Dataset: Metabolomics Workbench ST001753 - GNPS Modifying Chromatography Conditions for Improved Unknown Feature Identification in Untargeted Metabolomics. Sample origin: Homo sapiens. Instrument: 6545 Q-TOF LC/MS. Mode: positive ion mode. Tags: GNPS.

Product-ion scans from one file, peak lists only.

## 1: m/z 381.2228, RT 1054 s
strong (>30%): 110.0714
medium (5-30%): 83.0603 223.1529 234.1359 248.1129 260.1143 278.1256 296.1336
weak (<5%): 44.0512 86.0959 93.0446 95.0595 100.1135 125.0211 138.0668 140.0807 175.0502 178.1296 179.0929 195.0863 206.1396 225.0942 239.0204 268.1395 292.0466 292.1787 335.7704 381.2213

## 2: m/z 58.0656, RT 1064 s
strong (>30%): 42.0343 43.0419 58.0662

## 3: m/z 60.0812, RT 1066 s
strong (>30%): 44.0507 45.0580
medium (5-30%): 43.0184 60.0800
weak (<5%): 43.9539 44.0756

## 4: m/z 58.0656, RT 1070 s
strong (>30%): 42.0352 43.0416 58.0652
medium (5-30%): 42.2449 43.0196 56.0483
weak (<5%): 42.0597

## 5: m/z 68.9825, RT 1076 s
strong (>30%): 41.0387
medium (5-30%): 42.0331

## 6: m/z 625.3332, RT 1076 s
strong (>30%): 226.1515 331.1942 625.3297
medium (5-30%): 129.1002 227.1509 287.1542 295.1356 313.1848 332.1913 419.2299 453.0121 551.7931 561.0009
weak (<5%): 266.8775 347.0883 363.3942 389.2346 392.1615 406.9338 417.0082 442.5368 484.9816 513.2825 553.2680 565.1840 571.3119 576.2341 598.8089

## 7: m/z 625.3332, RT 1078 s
strong (>30%): 331.1949 625.3306
medium (5-30%): 226.1527 234.1346 273.9564 295.1428 365.1462 523.8485 557.6332 589.5483 612.5932
weak (<5%): 120.0792 129.1013 185.0889 227.1514 314.0859 332.1970 348.1325 462.8851 475.0456 478.2292 546.1394 553.7473 558.2773 562.9148 564.2095 565.9952 616.3207

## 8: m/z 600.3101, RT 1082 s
strong (>30%): 572.3127 600.3076
medium (5-30%): 356.1566 373.1787 459.2251 487.2241 573.3170
weak (<5%): 70.0661 110.0717 140.0820 144.0632 157.1019 193.1052 216.1204 274.0883 326.9896 330.1660 356.2325 384.2302 392.7040 426.1884 488.2257 502.5764 525.2632 527.7816 553.2756 561.7839 563.7177

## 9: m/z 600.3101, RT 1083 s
strong (>30%): 572.3148 600.3065
medium (5-30%): 373.1779 459.2272 487.2226 573.3154
weak (<5%): 68.0479 244.1605 271.1493 274.0852 300.1457 316.1788 328.1265 390.8697 415.0916 442.7264 462.1229 480.2443 488.2134 507.0207 512.1984 538.2737 542.7347 564.2085 569.2032 573.5114 582.2209 583.2877

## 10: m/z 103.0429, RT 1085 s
strong (>30%): 44.9921 45.0344 77.0391
medium (5-30%): 46.9874 51.0246 57.9437 59.0134 59.9740 60.0446 60.9863 70.9448 72.9383 74.9368 85.9811
weak (<5%): 45.9802 55.9345 60.0010 86.0995

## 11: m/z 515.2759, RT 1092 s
strong (>30%): 357.7203 515.2742
medium (5-30%): 86.0978 175.1170 358.2219
weak (<5%): 44.0506 70.0646 72.0813 112.0853 121.0835 139.0722 173.0897 201.0849 271.1749 311.1408 316.1090 326.7261 340.1878 375.2001 415.1914 415.2372 415.7287 459.2645 494.2612 497.7432 498.2504 506.7607 508.2472

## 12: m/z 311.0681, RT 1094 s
strong (>30%): 208.9988 211.0150 237.0293 267.0760
medium (5-30%): 43.0550 70.0660 107.0842 123.0789 161.0861 193.1310 207.0546 209.0343 212.0210 220.8935 232.0228 263.0485 265.0587 311.0699
weak (<5%): 94.0662 137.9982 150.0547 169.0046 179.1022 220.9789 239.0777 253.1029 293.1422 293.1785

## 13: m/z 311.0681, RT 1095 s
strong (>30%): 208.9996 211.0151 267.0775
medium (5-30%): 128.0689 168.0089 209.0365 221.0320 237.0308 253.1027 263.0464
weak (<5%): 82.0531 118.0858 125.9993 152.1464 152.9705 153.9940 161.0149 168.1337 193.1323 210.8629 223.1201 225.9985 238.0266 265.0624 268.0827 274.9103 279.1154 293.8438

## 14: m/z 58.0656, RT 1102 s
strong (>30%): 43.0424
medium (5-30%): 42.0329 44.0501 56.0483 58.0647

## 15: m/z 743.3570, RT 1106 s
strong (>30%): 743.3526
medium (5-30%): 251.1479 252.1524 438.2303 493.2089 567.2722
weak (<5%): 110.0718 166.0603 167.0638 234.1236 235.1259 288.1280 316.1270 317.1325 437.2269 474.1970 475.1948 481.1757 492.2071 494.2120 539.2783 566.2734 568.2774 629.2628 630.2682 636.2922 654.3040 725.3462

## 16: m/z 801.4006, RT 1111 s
strong (>30%): 765.3819 783.3914
medium (5-30%): 98.0607 466.4284 609.2802 748.3575 766.3890 771.3450 781.3551 782.3573 784.3984
weak (<5%): 79.0554 209.0775 254.1576 528.1974 549.2907 557.0502 626.3347 629.2628 667.3474 668.2711 735.3703 753.3291 758.4133 765.1457 765.3071 772.3450 789.3108

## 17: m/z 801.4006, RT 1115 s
strong (>30%): 765.3855 783.3932
medium (5-30%): 617.2855 766.3840 781.3481 784.3907
weak (<5%): 172.0943 254.1615 315.1495 360.9987 443.2010 528.2088 549.2780 560.2631 573.2427 609.2973 618.1746 646.3040 678.3860 725.9688 728.2067 737.5270 753.3273 765.5944 765.9797 784.3150 784.5267 785.1833

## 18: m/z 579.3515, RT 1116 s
strong (>30%): 70.0656 383.2270 480.2796 579.3481
medium (5-30%): 169.1317 197.1267 251.1484 294.1789 384.2270 391.1612 391.2270 481.2826 490.3004
weak (<5%): 84.0448 167.1156 178.0368 198.1315 280.0459 307.0777 346.0857 349.0075 357.0700 398.1750 444.0806 467.0800 500.1304 562.3321 570.9536

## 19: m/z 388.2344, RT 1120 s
strong (>30%): 115.0565 159.0814
medium (5-30%): 203.1084
weak (<5%): 41.0394 43.0544 45.0331 60.0462 70.0648 71.0308 71.0486 84.0443 86.0955 87.0446 99.9858 100.1093 110.0722 117.0922 129.0637 132.0787 138.0234 144.0815 187.0660 188.0727 212.1214 230.1041 235.1054 254.0834 377.6743

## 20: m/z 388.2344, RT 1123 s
strong (>30%): 115.0562 159.0821
medium (5-30%): 203.1072
weak (<5%): 43.0540 44.0506 45.0148 45.0341 60.0789 70.0663 71.0304 71.0501 87.0422 87.0536 89.0593 100.1106 101.0706 102.0529 112.0865 114.0594 120.0781 133.0885 137.0609 140.0824 160.0845 168.1024 188.0638 247.1341 315.1746

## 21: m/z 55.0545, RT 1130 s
strong (>30%): 53.9397 54.9373

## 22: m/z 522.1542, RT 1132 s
strong (>30%): 346.1203 522.1514
medium (5-30%): 280.2568 282.0483 292.1324 329.1115 373.1805 378.8082 389.6994 398.9430 489.5979 513.7591
weak (<5%): 119.9519 120.0768 129.1025 135.0038 137.0755 165.0844 185.0416 216.1172 284.0410 296.9909 305.0657 315.1249 341.0964 349.1517 486.2336 500.1942

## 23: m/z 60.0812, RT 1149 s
strong (>30%): 43.0177 44.0501 45.0576
medium (5-30%): 42.0348 43.9551 60.0813
weak (<5%): 44.0817 49.9875

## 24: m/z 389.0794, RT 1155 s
strong (>30%): 214.0168
medium (5-30%): 170.0259 389.0782
weak (<5%): 72.0812 84.0806 86.0963 87.0544 100.1110 110.0695 128.0697 130.0646 132.1030 169.0301 173.1275 215.0159 217.1648 223.0715 260.1932 261.1223 270.0412 291.0088 326.1950 326.9261 326.9549 340.7074 345.0842 348.9654 382.6831

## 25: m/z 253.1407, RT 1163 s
strong (>30%): 87.1011 115.0492 131.0717 133.8777 175.0199 195.0902 253.1404
medium (5-30%): 52.9497 59.0500 69.0683 70.0646 80.0227 81.0680 98.9824 109.0999 110.0677 126.9444 153.0740 164.0408 165.1013 189.0648 190.9487 192.0336 193.1366 203.0265 210.0902 212.0351 221.0353

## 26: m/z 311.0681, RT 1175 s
strong (>30%): 195.0184 223.0146 263.0461 267.0781
medium (5-30%): 58.0737 122.1057 125.0952 127.0223 155.0686 180.0073 183.0575 193.1279 206.9829 208.9958 223.0872 224.9931 247.0923 248.1308 249.0307 265.0636 268.0815 279.1147 282.9865 293.1303
weak (<5%): 57.0694 87.0261 97.0750 268.0957

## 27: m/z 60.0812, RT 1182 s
strong (>30%): 43.0193 44.0503 45.0576 60.0815
medium (5-30%): 42.0334

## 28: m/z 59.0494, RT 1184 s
strong (>30%): 40.0284 41.0387 43.0185 43.0427 59.0487
medium (5-30%): 44.0470
weak (<5%): 41.0655 41.0737 43.0693

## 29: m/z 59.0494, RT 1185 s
strong (>30%): 41.0392 43.0187 44.0267
medium (5-30%): 43.0372 59.0486
weak (<5%): 44.0634

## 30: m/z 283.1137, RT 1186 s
strong (>30%): 82.0743 83.0847 97.9688 109.9822 114.9838 153.0225 205.0697 237.0921 283.1127
medium (5-30%): 69.0194 99.0454 109.0474 125.9949 134.9897 138.9807 140.9608 159.1177 165.0540 175.0944 180.1367 184.9479 193.0324 195.9772 223.9628 225.1032 226.0847 238.1190 240.0570
